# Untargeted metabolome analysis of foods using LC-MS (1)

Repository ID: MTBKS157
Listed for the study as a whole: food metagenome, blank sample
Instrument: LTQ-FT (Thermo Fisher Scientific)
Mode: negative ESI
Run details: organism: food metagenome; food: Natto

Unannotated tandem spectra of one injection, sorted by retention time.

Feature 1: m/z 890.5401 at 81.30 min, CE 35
BEGIN PEAKS
293.034  13
612.438  12
657.531  12
708.352  24
741.469  100
759.574  17
790.485  13
794.425  20
812.673  20
826.342  23
830.372  71
831.760  17
846.666  21
863.547  18
END PEAKS

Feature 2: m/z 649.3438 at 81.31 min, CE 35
BEGIN PEAKS
603.376  100
613.535  3
631.316  9
END PEAKS

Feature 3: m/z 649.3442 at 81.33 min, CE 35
BEGIN PEAKS
603.245  100
END PEAKS

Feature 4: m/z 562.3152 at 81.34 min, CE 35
BEGIN PEAKS
502.339  100
503.343  43
END PEAKS

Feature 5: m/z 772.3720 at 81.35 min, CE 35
BEGIN PEAKS
261.241  71
276.039  12
392.435  9
408.439  21
539.402  15
555.341  80
610.304  14
685.478  30
687.330  100
688.471  11
700.464  39
713.336  9
728.482  43
754.498  20
END PEAKS

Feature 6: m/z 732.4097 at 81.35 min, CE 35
BEGIN PEAKS
627.571  3
672.374  100
685.600  7
686.393  67
687.445  3
715.550  3
END PEAKS

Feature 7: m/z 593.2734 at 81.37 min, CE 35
BEGIN PEAKS
171.092  4
223.027  32
241.127  67
277.320  43
315.160  100
333.198  11
337.182  5
413.138  6
501.407  8
547.436  6
548.393  8
556.597  5
575.222  7
578.697  9
END PEAKS

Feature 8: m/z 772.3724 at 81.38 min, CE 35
BEGIN PEAKS
261.228  100
276.263  36
347.278  19
408.300  21
538.738  11
555.444  84
610.492  30
656.518  18
684.897  18
685.507  33
687.501  90
700.302  31
728.379  35
754.301  31
END PEAKS

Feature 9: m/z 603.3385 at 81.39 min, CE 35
BEGIN PEAKS
279.278  30
280.281  7
293.327  4
323.169  27
341.121  100
342.198  12
END PEAKS

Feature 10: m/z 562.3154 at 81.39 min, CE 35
BEGIN PEAKS
502.351  100
503.357  38
END PEAKS

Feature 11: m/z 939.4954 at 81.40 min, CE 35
BEGIN PEAKS
612.444  4
713.511  4
773.311  4
791.470  4
809.483  21
833.403  7
851.347  100
893.329  34
894.807  5
909.875  6
END PEAKS

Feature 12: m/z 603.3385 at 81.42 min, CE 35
BEGIN PEAKS
279.229  29
280.315  6
321.068  4
323.125  26
324.224  3
341.139  100
342.206  13
END PEAKS

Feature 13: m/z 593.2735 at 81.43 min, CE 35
BEGIN PEAKS
223.009  32
241.036  55
315.189  100
333.089  3
396.230  7
413.313  7
437.413  5
501.403  8
508.555  6
532.454  4
547.738  6
549.541  13
575.162  18
583.639  10
END PEAKS

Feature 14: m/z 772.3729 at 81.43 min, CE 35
BEGIN PEAKS
261.225  90
276.210  25
347.305  20
408.253  40
528.497  17
555.366  100
610.472  17
685.433  34
687.557  72
688.582  19
700.335  32
728.459  70
753.731  21
754.561  39
END PEAKS

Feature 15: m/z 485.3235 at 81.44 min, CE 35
BEGIN PEAKS
223.090  15
241.175  26
243.223  7
283.140  76
354.286  13
449.398  25
455.536  32
466.515  17
467.406  100
END PEAKS

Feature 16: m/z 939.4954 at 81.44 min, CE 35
BEGIN PEAKS
791.217  7
809.320  16
833.241  4
851.445  100
892.767  9
893.466  30
894.710  8
895.847  4
921.518  7
END PEAKS

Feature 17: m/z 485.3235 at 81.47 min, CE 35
BEGIN PEAKS
223.109  17
241.176  22
283.134  74
354.302  11
449.336  18
455.433  24
467.248  100
END PEAKS

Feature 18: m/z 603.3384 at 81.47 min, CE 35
BEGIN PEAKS
279.259  35
280.254  7
293.364  3
321.176  3
323.135  30
324.204  4
341.152  100
342.203  9
END PEAKS

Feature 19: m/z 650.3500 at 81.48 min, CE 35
BEGIN PEAKS
603.768  42
604.386  100
605.516  9
606.727  4
632.287  5
END PEAKS

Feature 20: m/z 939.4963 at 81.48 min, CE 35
BEGIN PEAKS
713.629  5
791.060  10
809.546  17
850.780  11
851.420  100
893.360  43
895.400  4
921.431  3
END PEAKS

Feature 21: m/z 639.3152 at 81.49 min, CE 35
BEGIN PEAKS
279.238  9
323.202  20
327.392  12
329.339  4
341.160  59
476.458  4
477.431  42
594.556  17
595.411  8
603.242  100
621.392  11
END PEAKS

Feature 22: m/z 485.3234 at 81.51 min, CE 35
BEGIN PEAKS
223.158  23
241.158  31
243.224  11
283.154  93
354.344  19
449.298  28
455.514  23
466.538  24
467.390  100
END PEAKS

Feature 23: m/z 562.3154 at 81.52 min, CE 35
BEGIN PEAKS
502.360  100
END PEAKS

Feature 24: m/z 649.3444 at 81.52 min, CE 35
BEGIN PEAKS
603.563  16
604.303  100
605.873  10
631.739  4
END PEAKS

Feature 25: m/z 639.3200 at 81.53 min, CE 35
BEGIN PEAKS
299.293  6
323.249  14
329.340  10
341.169  58
376.173  4
459.535  4
463.198  6
477.331  64
593.382  4
594.767  16
595.618  7
602.736  12
603.369  100
621.568  12
END PEAKS

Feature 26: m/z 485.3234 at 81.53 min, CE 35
BEGIN PEAKS
223.146  21
241.112  26
242.179  8
243.251  8
283.178  80
284.220  29
354.251  12
355.307  7
449.405  15
450.333  17
455.477  29
456.449  9
467.289  100
468.282  66
END PEAKS

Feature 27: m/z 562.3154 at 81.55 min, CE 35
BEGIN PEAKS
502.369  100
END PEAKS

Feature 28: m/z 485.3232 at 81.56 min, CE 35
BEGIN PEAKS
223.094  11
224.114  5
241.131  19
242.114  8
244.175  6
283.143  55
284.230  40
354.265  6
355.348  9
450.330  20
455.400  11
456.436  13
467.366  33
468.336  100
END PEAKS

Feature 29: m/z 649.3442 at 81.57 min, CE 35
BEGIN PEAKS
276.129  5
592.671  4
603.202  6
604.312  100
632.366  5
642.010  4
END PEAKS

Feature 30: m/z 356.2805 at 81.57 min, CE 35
BEGIN PEAKS
126.971  45
127.974  18
130.157  4
145.038  16
145.901  3
225.242  5
294.366  10
310.380  8
311.310  23
312.264  41
337.275  100
338.319  39
339.330  10
341.194  4
END PEAKS
